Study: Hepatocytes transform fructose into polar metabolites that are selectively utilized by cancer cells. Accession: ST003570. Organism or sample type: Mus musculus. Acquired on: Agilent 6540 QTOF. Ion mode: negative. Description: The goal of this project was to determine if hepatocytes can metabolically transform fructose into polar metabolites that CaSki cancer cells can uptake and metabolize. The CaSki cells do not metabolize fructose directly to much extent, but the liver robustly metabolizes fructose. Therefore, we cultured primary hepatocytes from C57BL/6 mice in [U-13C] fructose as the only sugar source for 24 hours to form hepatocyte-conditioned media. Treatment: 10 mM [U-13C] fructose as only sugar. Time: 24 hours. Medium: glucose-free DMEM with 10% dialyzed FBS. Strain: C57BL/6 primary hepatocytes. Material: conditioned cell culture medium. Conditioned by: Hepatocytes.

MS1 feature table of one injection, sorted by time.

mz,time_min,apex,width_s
122.001,21.30,6.9e2,14
852.721,21.31,8.1e2,19
203.988,21.31,7.7e2,8
895.703,21.31,6.9e2,14
825.050,21.33,1.6e3,20
873.384,21.33,1.6e3,50
739.769,21.33,1.1e3,13
813.746,21.33,8.6e2,12
1182.618,21.33,7.7e2,43
123.972,21.35,1.8e3,12
719.772,21.35,1.7e3,7
237.935,21.35,1.5e3,58
860.382,21.35,8.7e2,39
1222.607,21.35,8.2e2,29
1001.675,21.35,7.0e2,15
1301.584,21.35,6.9e2,17
348.038,21.36,1.7e3,16
186.973,21.36,1.2e3,39
972.688,21.36,1.2e3,16
719.087,21.36,1.0e3,11
971.696,21.36,8.5e2,35
1078.653,21.36,7.8e2,40
1107.297,21.36,7.5e2,23
732.098,21.38,2.0e3,37
789.743,21.38,1.2e3,21
1004.177,21.38,7.5e2,33
309.953,21.38,7.0e2,9
96.983,21.41,1.4e3,26
131.969,21.41,1.0e3,55
1118.653,21.41,7.8e2,20
686.281,21.43,2.3e3,53
99.044,21.43,1.1e3,26
696.774,21.45,1.3e3,35
165.974,21.45,1.0e3,28
580.316,21.46,1.7e3,23
1015.689,21.46,1.2e3,10
343.900,21.46,1.1e3,32
548.839,21.46,1.1e3,7
163.997,21.46,8.3e2,7
910.722,21.46,7.4e2,29
